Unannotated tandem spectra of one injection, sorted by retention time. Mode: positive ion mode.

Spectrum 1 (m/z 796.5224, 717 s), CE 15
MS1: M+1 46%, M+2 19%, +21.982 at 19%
796.5213 | 999; 737.4508 | 575; 738.4550 | 219; 737.4350 | 139; 738.4390 | 99; 184.0737 | 92; 739.4459 | 82; 613.4622 | 51;
575.5022 | 44; 736.4437 | 42; 739.4621 | 39; 576.5035 | 34; 613.4877 | 31; 737.4810 | 31; 657.7122 | 29; 614.4698 | 24

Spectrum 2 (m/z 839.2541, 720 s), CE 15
184.0754 | 999; 831.2070 | 723; 806.9678 | 686; 120.0807 | 665; 653.5472 | 538; 217.1349 | 437; 798.6729 | 437; 184.0718 | 414;
684.9124 | 406; 835.9125 | 406; 780.5586 | 380; 759.4277 | 359; 709.7744 | 343; 737.4284 | 328; 325.1292 | 322; 287.0928 | 317;
825.4426 | 317; 186.0866 | 312; 235.1097 | 307; 759.1048 | 301; 781.4703 | 301; 560.2775 | 296

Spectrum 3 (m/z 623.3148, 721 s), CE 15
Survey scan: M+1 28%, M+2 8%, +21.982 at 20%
283.0188 | 999; 623.3120 | 919; 341.3041 | 713; 443.2539 | 208; 443.2448 | 162; 261.1267 | 155; 265.0097 | 122; 527.3846 | 82;
461.2607 | 73; 342.3056 | 72; 525.3623 | 66; 444.2476 | 62; 525.3806 | 53; 444.2590 | 45; 284.0275 | 44

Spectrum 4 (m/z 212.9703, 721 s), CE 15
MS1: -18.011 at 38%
195.0285 | 999; 158.0983 | 982; 133.9234 | 862; 151.0571 | 862; 170.0759 | 842; 134.0487 | 761; 129.0713 | 760; 132.9042 | 741;
157.1028 | 681; 168.0802 | 581; 199.1489 | 561; 127.0540 | 521; 165.0714 | 461; 165.2032 | 460; 195.0342 | 412; 123.0270 | 401;
134.0932 | 401; 148.0867 | 401; 152.0592 | 398; 142.9633 | 381; 194.9611 | 361; 128.0627 | 358

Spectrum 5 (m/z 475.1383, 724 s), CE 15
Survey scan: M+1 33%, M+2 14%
475.1377 | 999; 429.8571 | 33; 296.2611 | 30; 217.1567 | 26; 342.7101 | 26; 436.1551 | 23; 133.0848 | 22; 292.2517 | 20;
460.0991 | 20; 105.0701 | 19; 339.2825 | 19; 457.2573 | 19; 458.1711 | 19; 378.3395 | 18; 393.1756 | 17; 233.2002 | 17;
236.8684 | 16; 457.1281 | 16; 125.0236 | 16; 363.1820 | 16; 457.1197 | 15; 163.0146 | 15

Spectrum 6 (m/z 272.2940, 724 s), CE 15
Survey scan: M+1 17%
151.0566 | 999; 255.0704 | 879; 195.0628 | 859; 134.9926 | 839; 147.1143 | 839; 178.0743 | 839; 133.1038 | 779; 225.0228 | 719;
219.0860 | 599; 145.0644 | 559; 195.0311 | 545; 221.0964 | 539; 197.1292 | 519; 207.1195 | 519; 228.1267 | 500; 196.0368 | 480;
133.0797 | 457; 141.0667 | 452; 200.0827 | 440; 141.0725 | 427; 272.2946 | 420; 170.0359 | 400

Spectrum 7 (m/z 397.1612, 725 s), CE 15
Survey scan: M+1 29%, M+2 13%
195.0299 | 999; 118.9981 | 979; 179.0375 | 952; 179.0322 | 844; 121.0134 | 518; 255.0670 | 466; 219.0660 | 446; 180.0384 | 385;
319.1930 | 364; 197.0417 | 352; 197.0479 | 341; 319.2012 | 308; 309.3282 | 285; 381.2875 | 264; 119.0834 | 256; 221.0813 | 210;
196.0331 | 203; 137.0087 | 187; 198.0431 | 184; 256.0636 | 178; 397.1566 | 175; 237.0782 | 173

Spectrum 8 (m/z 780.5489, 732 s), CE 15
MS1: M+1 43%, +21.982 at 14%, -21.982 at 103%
780.5477 | 999; 184.0736 | 832; 597.4836 | 503; 721.4739 | 339; 722.4779 | 160; 575.4991 | 130; 598.4916 | 122; 146.9820 | 104;
598.4793 | 88; 576.5023 | 71; 125.0002 | 68; 575.5116 | 51; 723.4811 | 46; 185.0773 | 40; 465.2359 | 37

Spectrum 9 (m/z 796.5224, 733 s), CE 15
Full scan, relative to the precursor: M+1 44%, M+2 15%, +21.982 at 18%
796.5207 | 999; 737.4497 | 577; 738.4534 | 269; 739.4514 | 125; 184.0734 | 67; 576.5018 | 52; 613.4711 | 43; 736.4432 | 36

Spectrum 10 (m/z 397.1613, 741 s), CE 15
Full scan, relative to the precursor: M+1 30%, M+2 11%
179.0351 | 999; 195.0296 | 683; 118.9985 | 384; 397.1610 | 336; 255.0660 | 185; 319.1938 | 173; 121.0155 | 128; 180.0344 | 122;
119.0842 | 118; 181.0306 | 106; 237.0718 | 103; 180.0396 | 95; 320.1984 | 93; 196.0327 | 90; 197.0470 | 88; 137.0081 | 77;
104.9819 | 66; 298.0978 | 62; 197.0417 | 61; 222.0803 | 60; 235.0634 | 60; 213.0439 | 57

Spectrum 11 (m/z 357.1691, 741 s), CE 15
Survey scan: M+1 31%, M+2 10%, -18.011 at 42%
179.0340 | 999; 195.0300 | 435; 118.9986 | 302; 255.0658 | 140; 137.0089 | 136; 180.0372 | 125; 121.0149 | 121; 219.0666 | 86;
197.0474 | 84; 181.0307 | 67; 197.0415 | 56; 196.0309 | 48; 194.9584 | 43; 197.0272 | 41; 180.0311 | 40

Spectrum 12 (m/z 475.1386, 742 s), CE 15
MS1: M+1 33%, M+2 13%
475.1394 | 999; 184.0748 | 75; 393.0840 | 65; 339.1536 | 64; 431.9600 | 57; 337.0259 | 46; 340.1558 | 37; 252.0436 | 35;
327.1104 | 34; 107.9952 | 31; 272.2191 | 30; 455.3261 | 28; 190.0970 | 28; 308.1512 | 26; 272.2874 | 26; 394.0870 | 25;
146.9877 | 25; 293.9994 | 25; 239.1443 | 24; 155.0079 | 23; 293.0081 | 23; 358.2715 | 23

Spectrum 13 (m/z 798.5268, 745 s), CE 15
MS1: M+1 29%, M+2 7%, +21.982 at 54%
798.5314 | 999; 738.4537 | 834; 739.4512 | 687; 184.0737 | 479; 739.4722 | 209; 743.4628 | 187; 740.4522 | 169; 740.4733 | 159;
614.4573 | 146; 619.4676 | 144; 162.9546 | 123; 796.5225 | 116; 737.4386 | 111; 737.4623 | 90; 615.4812 | 58; 741.4473 | 58;
614.4836 | 57; 313.2742 | 53; 575.5084 | 47; 576.5033 | 45; 542.8366 | 43; 692.6379 | 43

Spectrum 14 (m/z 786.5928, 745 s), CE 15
184.0735 | 999; 185.0766 | 139; 786.5884 | 110; 645.4899 | 94; 125.0011 | 71; 743.4576 | 46; 645.4703 | 42

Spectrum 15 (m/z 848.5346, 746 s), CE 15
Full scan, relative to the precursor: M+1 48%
780.5481 | 999; 781.5511 | 378; 597.4842 | 343; 721.4761 | 169; 782.5540 | 145; 722.4734 | 85; 598.4775 | 79; 722.4872 | 75;
184.0746 | 72; 782.5660 | 67; 575.5066 | 66; 721.4630 | 65; 598.4894 | 63; 848.5311 | 54; 598.5007 | 48; 146.9818 | 47;
599.4911 | 41; 385.2744 | 40; 779.5438 | 40

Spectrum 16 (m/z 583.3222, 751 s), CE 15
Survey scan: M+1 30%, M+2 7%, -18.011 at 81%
341.3035 | 999; 155.0108 | 658; 342.3074 | 195; 317.0614 | 52; 429.3217 | 45

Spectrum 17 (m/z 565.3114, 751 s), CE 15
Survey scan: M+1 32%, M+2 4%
341.3047 | 999; 184.0735 | 600; 155.0108 | 378; 104.1085 | 147; 342.3091 | 146; 125.0002 | 117; 550.3212 | 101; 225.0164 | 46;
341.8990 | 46; 565.3126 | 42

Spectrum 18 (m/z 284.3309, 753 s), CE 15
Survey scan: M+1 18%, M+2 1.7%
284.3312 | 999

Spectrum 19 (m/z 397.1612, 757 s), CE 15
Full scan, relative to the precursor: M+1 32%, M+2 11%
179.0349 | 999; 195.0284 | 738; 118.9987 | 462; 397.1611 | 321; 180.0371 | 261; 179.0300 | 244; 219.0669 | 151; 121.0139 | 142;
197.0413 | 133; 237.0775 | 126; 119.0854 | 123; 196.0297 | 111; 137.0079 | 92; 197.0474 | 88; 255.0695 | 72; 319.1919 | 70;
255.0623 | 66; 213.0399 | 61; 119.9971 | 50; 159.0625 | 48; 122.0126 | 43; 222.0825 | 41

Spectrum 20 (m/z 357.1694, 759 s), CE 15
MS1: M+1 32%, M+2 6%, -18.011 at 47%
179.0344 | 999; 195.0290 | 530; 118.9986 | 401; 180.0359 | 209; 197.0454 | 141; 137.0081 | 132; 119.0862 | 122; 219.0661 | 109;
121.0143 | 106; 255.0643 | 103; 196.0285 | 91; 193.0491 | 58; 159.0628 | 58; 119.9993 | 55; 181.0347 | 46; 195.0612 | 44;
181.0288 | 44

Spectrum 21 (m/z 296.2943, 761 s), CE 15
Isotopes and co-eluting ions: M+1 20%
296.2948 | 999; 195.0310 | 83; 118.9983 | 52; 195.0635 | 52; 195.0257 | 36; 255.0647 | 35; 256.0669 | 29; 137.0076 | 27;
196.0308 | 23; 134.9903 | 20; 165.0703 | 16; 109.1019 | 15; 144.8894 | 13; 166.0727 | 12; 196.0626 | 12; 181.0460 | 11;
221.0569 | 11; 225.0164 | 10; 119.0870 | 10; 136.9908 | 10; 153.0065 | 9; 187.1494 | 9

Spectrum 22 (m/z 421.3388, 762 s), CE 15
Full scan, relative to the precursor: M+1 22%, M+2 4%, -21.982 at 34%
363.3332 | 999; 421.3387 | 792; 318.2755 | 591; 296.2959 | 358; 364.3346 | 168; 296.2906 | 144; 319.2800 | 98; 126.0530 | 95;
364.3415 | 79; 155.0104 | 78; 184.0742 | 46

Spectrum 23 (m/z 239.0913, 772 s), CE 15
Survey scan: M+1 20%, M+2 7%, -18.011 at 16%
153.0721 | 999; 194.9596 | 919; 181.0968 | 786; 178.9613 | 685; 135.9924 | 626; 139.8885 | 599; 226.1239 | 546; 146.0742 | 506;
192.9837 | 480; 166.0817 | 466; 172.0401 | 466; 194.9824 | 453; 183.1180 | 445; 103.0569 | 438; 228.1051 | 413; 171.0824 | 400;
115.0576 | 397; 159.9449 | 373; 135.0434 | 370; 122.9550 | 360; 171.0927 | 333; 195.9572 | 320

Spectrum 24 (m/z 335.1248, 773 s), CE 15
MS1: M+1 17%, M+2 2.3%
335.1262 | 999; 165.0693 | 503; 206.7705 | 472; 272.1647 | 464; 320.0853 | 457; 272.9242 | 441; 234.0055 | 395; 270.2183 | 395;
165.9976 | 364; 212.9570 | 364; 297.7445 | 364; 124.1433 | 356; 164.8438 | 356; 202.8951 | 356; 234.0799 | 348; 231.0078 | 340;
295.1703 | 325; 126.8968 | 317; 127.8723 | 317; 102.9887 | 310; 142.9942 | 310; 143.8644 | 294

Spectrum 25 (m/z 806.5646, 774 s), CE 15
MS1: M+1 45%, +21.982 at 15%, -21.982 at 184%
184.0736 | 999; 806.5636 | 590; 623.4993 | 277; 747.4922 | 154; 624.5034 | 106; 748.4934 | 77; 125.0001 | 76; 601.5184 | 72;
625.5095 | 62; 146.9816 | 55; 185.0771 | 43

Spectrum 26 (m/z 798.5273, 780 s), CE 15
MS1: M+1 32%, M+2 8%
798.5269 | 999; 738.4564 | 569; 184.0737 | 477; 739.4591 | 325; 739.4440 | 262; 738.4406 | 214; 740.4644 | 155; 743.4615 | 87;
796.5234 | 86; 619.4650 | 82; 741.4623 | 78; 740.4432 | 75; 614.4859 | 70; 576.5013 | 69; 737.4501 | 57; 737.4349 | 50;
125.0012 | 38; 737.4650 | 34; 577.5115 | 31; 575.5007 | 29; 576.5115 | 28; 185.0747 | 25

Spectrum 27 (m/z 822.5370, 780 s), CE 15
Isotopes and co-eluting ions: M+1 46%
822.5374 | 999; 763.4628 | 596; 184.0738 | 531; 764.4659 | 257; 765.4721 | 204; 641.4542 | 167; 762.4620 | 84; 766.4605 | 83;
601.5176 | 72; 762.4424 | 71; 639.4900 | 61; 765.4383 | 60; 763.4869 | 60; 640.4721 | 43; 765.4933 | 43; 124.9985 | 42;
804.5540 | 42; 820.5120 | 35; 162.9576 | 28; 185.0774 | 26; 639.4650 | 26; 638.4841 | 25

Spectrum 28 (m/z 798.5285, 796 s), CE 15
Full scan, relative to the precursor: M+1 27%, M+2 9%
184.0737 | 999; 798.5280 | 904; 738.4547 | 732; 739.4518 | 612; 737.4468 | 190; 125.0003 | 131; 740.4463 | 123; 740.4639 | 100;
796.5128 | 90; 619.4666 | 83; 614.4745 | 63; 743.4575 | 57; 741.4474 | 57; 614.4542 | 53; 162.9559 | 48; 617.4494 | 47;
615.4846 | 47; 185.0756 | 41

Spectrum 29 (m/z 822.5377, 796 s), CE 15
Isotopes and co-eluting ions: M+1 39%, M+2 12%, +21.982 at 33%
822.5354 | 999; 184.0736 | 726; 763.4633 | 646; 764.4691 | 268; 762.4514 | 159; 765.4756 | 146; 641.4515 | 129; 765.4509 | 82;
804.5483 | 62; 765.4916 | 56; 766.4551 | 49; 185.0775 | 47; 642.4565 | 44; 765.4335 | 42; 638.4735 | 39; 639.4919 | 38;
125.0007 | 34; 639.4756 | 33; 601.5139 | 33

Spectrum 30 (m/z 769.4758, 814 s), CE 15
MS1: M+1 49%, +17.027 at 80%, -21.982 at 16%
184.0740 | 999; 645.4829 | 758; 769.4747 | 517; 646.4865 | 382; 125.0004 | 82; 647.4902 | 75; 623.5014 | 70; 146.9825 | 70;
185.0772 | 61

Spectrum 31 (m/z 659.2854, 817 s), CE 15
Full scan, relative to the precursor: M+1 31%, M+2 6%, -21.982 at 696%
659.2863 | 999; 495.2630 | 9; 439.2020 | 8

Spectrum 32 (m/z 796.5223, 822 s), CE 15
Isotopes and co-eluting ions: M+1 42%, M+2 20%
796.5227 | 999; 737.4498 | 606; 184.0736 | 403; 738.4540 | 271; 739.4594 | 87; 739.4449 | 67; 613.4633 | 54; 575.5053 | 41;
672.5074 | 32; 671.5001 | 31; 124.9998 | 27; 185.0779 | 26

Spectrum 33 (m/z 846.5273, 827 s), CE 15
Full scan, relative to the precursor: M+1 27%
846.5272 | 999; 786.4528 | 739; 787.4536 | 571; 780.5456 | 320; 788.4541 | 238; 184.0733 | 195; 785.4498 | 110; 781.5545 | 108;
662.4761 | 80; 844.5187 | 75; 663.4650 | 63; 721.4814 | 62; 662.4603 | 62; 597.4788 | 62; 722.4749 | 45; 789.4603 | 44;
844.5358 | 43; 667.4698 | 41; 781.5402 | 39; 663.4921 | 37; 597.4921 | 31

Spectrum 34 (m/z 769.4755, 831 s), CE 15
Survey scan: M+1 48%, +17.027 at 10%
645.4826 | 999; 769.4740 | 716; 646.4868 | 542; 184.0734 | 461; 146.9815 | 98; 647.4919 | 75; 623.4971 | 71; 624.5013 | 62

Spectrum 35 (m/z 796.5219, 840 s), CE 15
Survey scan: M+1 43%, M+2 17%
796.5214 | 999; 737.4487 | 601; 184.0739 | 562; 738.4530 | 251; 739.4543 | 119; 671.5000 | 39; 613.4587 | 37; 672.5037 | 33;
185.0765 | 27; 617.4557 | 27; 575.4941 | 25; 736.4288 | 25

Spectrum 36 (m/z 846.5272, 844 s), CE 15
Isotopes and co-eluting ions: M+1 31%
846.5271 | 999; 786.4526 | 737; 787.4529 | 642; 780.5482 | 288; 184.0731 | 174; 785.4485 | 140; 781.5515 | 114; 788.4502 | 109;
788.4658 | 97; 597.4824 | 95; 844.5176 | 93; 789.4788 | 86; 721.4749 | 70; 662.4560 | 63; 663.4608 | 60; 662.4729 | 52;
575.4996 | 46; 778.5389 | 40; 598.4848 | 39; 844.5369 | 35; 663.4889 | 30; 624.5077 | 30

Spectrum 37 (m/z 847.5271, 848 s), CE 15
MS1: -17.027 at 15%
787.4532 | 999; 780.5484 | 866; 847.5247 | 543; 184.0733 | 469; 788.4562 | 451; 781.5513 | 376; 597.4842 | 260; 789.4771 | 246;
790.4798 | 174; 845.5280 | 174; 721.4794 | 171; 667.4680 | 164; 779.5345 | 127; 184.0784 | 124; 385.2730 | 121; 146.9824 | 119;
786.4557 | 118; 663.4695 | 116; 721.4631 | 104; 575.4986 | 103; 789.4580 | 97; 791.4716 | 92

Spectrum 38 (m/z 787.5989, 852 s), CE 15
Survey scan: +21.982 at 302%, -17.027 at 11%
184.0736 | 999; 647.5016 | 775; 648.5051 | 380; 185.0762 | 144; 649.5112 | 98; 787.6007 | 87; 125.0006 | 72; 186.0785 | 55

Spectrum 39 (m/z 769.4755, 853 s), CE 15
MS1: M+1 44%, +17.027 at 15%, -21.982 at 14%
645.4828 | 999; 184.0738 | 828; 769.4763 | 602; 646.4877 | 456; 623.4990 | 80; 644.4708 | 80; 146.9827 | 66; 647.4982 | 58;
727.4684 | 44; 624.5028 | 42; 629.4937 | 40

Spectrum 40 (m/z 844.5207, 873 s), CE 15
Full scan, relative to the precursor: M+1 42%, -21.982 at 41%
844.5203 | 999; 785.4467 | 592; 786.4493 | 309; 784.4373 | 215; 787.4609 | 113; 787.4400 | 52; 661.4666 | 52; 184.0731 | 45;
662.4664 | 42; 661.4473 | 35; 783.4244 | 28; 783.4404 | 26; 623.5058 | 25

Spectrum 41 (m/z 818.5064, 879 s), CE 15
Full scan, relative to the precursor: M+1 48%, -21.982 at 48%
761.4487 | 999; 818.5071 | 686; 184.0735 | 532; 759.4329 | 445; 762.4520 | 299; 760.4341 | 220; 637.4585 | 106; 762.4712 | 64;
162.9557 | 53; 638.4635 | 48; 763.4605 | 47

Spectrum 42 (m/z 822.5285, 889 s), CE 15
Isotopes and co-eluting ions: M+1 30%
822.5299 | 999; 762.4525 | 810; 763.4546 | 653; 184.0733 | 348; 764.4579 | 225; 820.5211 | 123; 761.4522 | 120; 638.4598 | 81;
643.4659 | 65; 639.4619 | 59; 761.4393 | 52; 765.4697 | 51; 162.9571 | 37; 764.4379 | 37; 600.5053 | 34

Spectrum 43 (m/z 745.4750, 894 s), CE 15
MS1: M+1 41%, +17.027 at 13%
184.0738 | 999; 621.4839 | 809; 745.4774 | 570; 622.4865 | 352; 623.4947 | 73; 146.9820 | 72; 185.0779 | 70; 125.0002 | 64;
599.4991 | 59; 313.2693 | 49; 600.5043 | 45

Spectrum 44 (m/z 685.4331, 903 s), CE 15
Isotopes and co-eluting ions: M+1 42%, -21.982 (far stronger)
685.4330 | 999

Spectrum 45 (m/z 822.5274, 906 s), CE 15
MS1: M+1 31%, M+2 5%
822.5282 | 999; 762.4530 | 823; 763.4541 | 558; 184.0737 | 309; 764.4491 | 156; 761.4482 | 137; 820.5214 | 93; 638.4618 | 86;
764.4716 | 73; 639.4669 | 55; 185.0763 | 37; 765.4682 | 34

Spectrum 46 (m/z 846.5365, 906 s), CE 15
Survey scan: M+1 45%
846.5357 | 999; 787.4630 | 693; 788.4667 | 311; 789.4693 | 130; 184.0737 | 99; 786.4568 | 93; 663.4689 | 75; 664.4735 | 47

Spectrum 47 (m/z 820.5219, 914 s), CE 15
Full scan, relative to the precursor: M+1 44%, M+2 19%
820.5222 | 999; 761.4482 | 611; 184.0736 | 422; 762.4521 | 302; 763.4523 | 100; 637.4565 | 67; 760.4352 | 53; 638.4630 | 31;
185.0769 | 31; 124.9999 | 25; 764.4531 | 25

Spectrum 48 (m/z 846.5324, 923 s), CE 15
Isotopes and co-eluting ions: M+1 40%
846.5322 | 999; 787.4583 | 559; 786.4517 | 411; 788.4622 | 247; 789.4644 | 100; 780.5502 | 99; 663.4706 | 84; 184.0738 | 82;
785.4485 | 66; 778.5334 | 64; 781.5479 | 51; 597.4838 | 44; 662.4634 | 33; 162.9553 | 32; 844.5313 | 29; 721.4716 | 26;
844.5131 | 25

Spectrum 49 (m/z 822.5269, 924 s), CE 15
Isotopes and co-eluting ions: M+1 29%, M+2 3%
822.5311 | 999; 762.4515 | 953; 184.0740 | 850; 763.4547 | 698; 754.5318 | 164; 764.4512 | 159; 761.4480 | 155; 638.4575 | 110;
764.4775 | 104; 755.5430 | 95; 571.4649 | 93; 185.0769 | 85; 754.5461 | 85; 754.5178 | 74; 820.5264 | 70; 820.5111 | 64;
124.9997 | 61; 755.5285 | 57; 695.4572 | 54; 639.4666 | 46; 765.4901 | 45

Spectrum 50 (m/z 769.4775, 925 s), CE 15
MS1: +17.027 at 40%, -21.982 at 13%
184.0739 | 999; 711.4311 | 431; 645.4819 | 417; 627.5303 | 272; 769.4843 | 264; 646.4863 | 224; 628.5367 | 146; 712.4372 | 141;
341.3062 | 111; 709.4109 | 75; 647.5022 | 74; 125.0011 | 72; 711.4516 | 70; 627.5437 | 62; 713.4321 | 61; 146.9819 | 59;
647.4900 | 53; 162.9548 | 49; 185.0774 | 47; 549.4874 | 46; 628.5253 | 46

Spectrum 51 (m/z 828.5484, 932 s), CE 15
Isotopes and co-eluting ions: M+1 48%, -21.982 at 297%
828.5473 | 999; 645.4824 | 955; 769.4758 | 466; 646.4863 | 428; 647.4958 | 303; 184.0737 | 274; 770.4784 | 186; 771.4868 | 138;
146.9823 | 94; 623.5014 | 88; 648.5000 | 55; 624.5041 | 45; 772.4979 | 39

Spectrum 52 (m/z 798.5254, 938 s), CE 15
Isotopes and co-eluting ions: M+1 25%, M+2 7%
798.5252 | 999; 738.4528 | 838; 739.4517 | 628; 619.4668 | 305; 737.4465 | 196; 743.4630 | 174; 740.4502 | 152; 184.0747 | 134;
743.4484 | 77; 737.4616 | 59; 796.5137 | 54; 796.5311 | 50; 576.5079 | 48; 162.9560 | 46; 576.4958 | 39; 614.4642 | 39;
713.1703 | 37; 740.4680 | 37; 478.3224 | 36

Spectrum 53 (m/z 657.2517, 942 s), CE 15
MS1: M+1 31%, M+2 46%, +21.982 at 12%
390.9929 | 999; 657.2560 | 388; 334.9680 | 320; 392.9923 | 243; 210.9281 | 129; 372.9833 | 119; 236.9902 | 117; 392.9836 | 111;
312.9380 | 82; 212.9243 | 77; 336.9622 | 75; 479.1883 | 69; 270.9523 | 69; 266.9522 | 68; 184.9149 | 66; 374.9744 | 54;
272.9490 | 52; 154.9097 | 52; 214.9270 | 52; 136.9340 | 52; 621.9919 | 51; 372.9734 | 46

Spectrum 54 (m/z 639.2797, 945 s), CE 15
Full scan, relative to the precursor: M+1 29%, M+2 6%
639.2788 | 999; 459.2164 | 740; 136.9317 | 612; 192.9567 | 234; 316.9916 | 138; 403.1917 | 102; 373.0198 | 97; 118.9214 | 74;
460.2233 | 63; 262.9647 | 53; 496.2598 | 51; 323.2296 | 48; 583.2505 | 47; 496.2419 | 44; 219.0139 | 39; 280.9731 | 36;
317.0029 | 36; 174.9494 | 36; 355.0066 | 31

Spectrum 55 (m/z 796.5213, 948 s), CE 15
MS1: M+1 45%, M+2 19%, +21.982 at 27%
796.5208 | 999; 737.4488 | 524; 738.4557 | 236; 739.4514 | 94; 613.4525 | 47; 738.4272 | 30; 575.4972 | 23; 778.2952 | 23;
736.4377 | 22; 740.4553 | 22

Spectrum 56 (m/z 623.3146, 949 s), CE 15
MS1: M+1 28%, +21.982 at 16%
623.3128 | 999; 443.2523 | 640; 341.3037 | 464; 283.0183 | 346; 261.1264 | 237; 527.3860 | 207; 265.0081 | 169; 444.2567 | 133;
525.3680 | 130; 342.3026 | 95; 176.9928 | 61; 132.0478 | 47; 342.3110 | 46; 605.3038 | 44; 203.0534 | 44; 461.2623 | 40;
462.2736 | 39; 195.0036 | 38; 382.0952 | 37; 528.3954 | 37; 261.1336 | 36; 343.3188 | 35

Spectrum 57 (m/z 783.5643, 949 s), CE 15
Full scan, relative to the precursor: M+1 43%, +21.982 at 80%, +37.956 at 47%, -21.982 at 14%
184.0738 | 999; 783.5594 | 101; 124.9999 | 85; 185.0774 | 84; 599.4858 | 84; 723.4882 | 71

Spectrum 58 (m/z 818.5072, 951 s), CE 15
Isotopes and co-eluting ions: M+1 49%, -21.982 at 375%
818.5029 | 999; 759.4318 | 666; 760.4349 | 408; 761.4511 | 352; 110.0706 | 316; 760.4487 | 229; 184.0743 | 197; 813.4094 | 177;
809.6584 | 172; 761.4261 | 160; 775.5883 | 150; 711.6663 | 144; 812.7516 | 142; 752.5090 | 120; 635.4941 | 115; 129.1015 | 112;
167.0844 | 109; 169.1322 | 107; 691.4937 | 107; 138.0524 | 105; 612.9609 | 104; 630.6617 | 104

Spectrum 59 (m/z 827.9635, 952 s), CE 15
826.0524 | 999; 645.4744 | 847; 120.0809 | 845; 146.9621 | 817; 646.4810 | 761; 645.4888 | 703; 136.0768 | 635; 129.1038 | 628;
426.7225 | 627; 172.9680 | 586; 100.9094 | 538; 769.4881 | 522; 216.7470 | 515; 803.3159 | 472; 184.0732 | 467; 769.4630 | 450;
825.6191 | 417; 110.0708 | 413; 747.6473 | 402; 806.1789 | 392; 105.0019 | 391; 120.8361 | 383

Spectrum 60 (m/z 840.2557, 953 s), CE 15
120.0811 | 999; 129.1016 | 767; 136.0764 | 728; 722.5855 | 722; 110.0717 | 701; 779.5372 | 660; 832.3081 | 631; 834.9669 | 595;
837.4341 | 510; 786.8345 | 495; 821.0225 | 449; 834.8158 | 433; 712.5071 | 424; 829.6341 | 424; 795.6721 | 389; 798.4832 | 389;
223.1578 | 365; 833.1218 | 360; 726.6422 | 354; 802.5482 | 351; 240.1388 | 336; 798.5075 | 336

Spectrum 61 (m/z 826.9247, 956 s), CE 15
120.0815 | 999; 110.0720 | 746; 129.1022 | 733; 136.0756 | 693; 819.7025 | 598; 792.7572 | 431; 748.1495 | 394; 805.2772 | 381;
786.2602 | 311; 178.0096 | 268; 799.0826 | 266; 741.5170 | 252; 796.3490 | 251; 682.6372 | 244; 126.8568 | 234; 814.7283 | 229;
744.8413 | 222; 804.0200 | 222; 797.3671 | 220; 645.4862 | 217; 776.8959 | 214; 756.4396 | 211

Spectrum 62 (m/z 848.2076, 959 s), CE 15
129.1024 | 999; 110.0713 | 998; 120.0816 | 698; 831.9502 | 683; 827.1250 | 665; 823.0967 | 655; 844.5031 | 646; 736.3635 | 570;
697.2298 | 557; 130.0489 | 529; 782.7956 | 509; 780.5539 | 489; 824.5187 | 481; 725.5804 | 451; 145.0589 | 445; 806.0757 | 439;
844.8578 | 432; 749.1843 | 430; 711.3424 | 430; 837.4614 | 428; 841.2578 | 411; 833.6165 | 406

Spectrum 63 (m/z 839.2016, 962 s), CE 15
110.0717 | 999; 136.0752 | 800; 809.7296 | 750; 120.0819 | 576; 835.2449 | 562; 771.3890 | 520; 174.8312 | 484; 129.1011 | 478;
817.0508 | 476; 815.6375 | 461; 835.1418 | 456; 805.9842 | 439; 824.9036 | 420; 773.1718 | 411; 826.1769 | 411; 816.4747 | 380;
804.8363 | 375; 831.9046 | 375; 835.6252 | 364; 635.2602 | 344; 753.3926 | 344; 803.0471 | 336

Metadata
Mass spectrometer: Waters SYNAPT G2-S
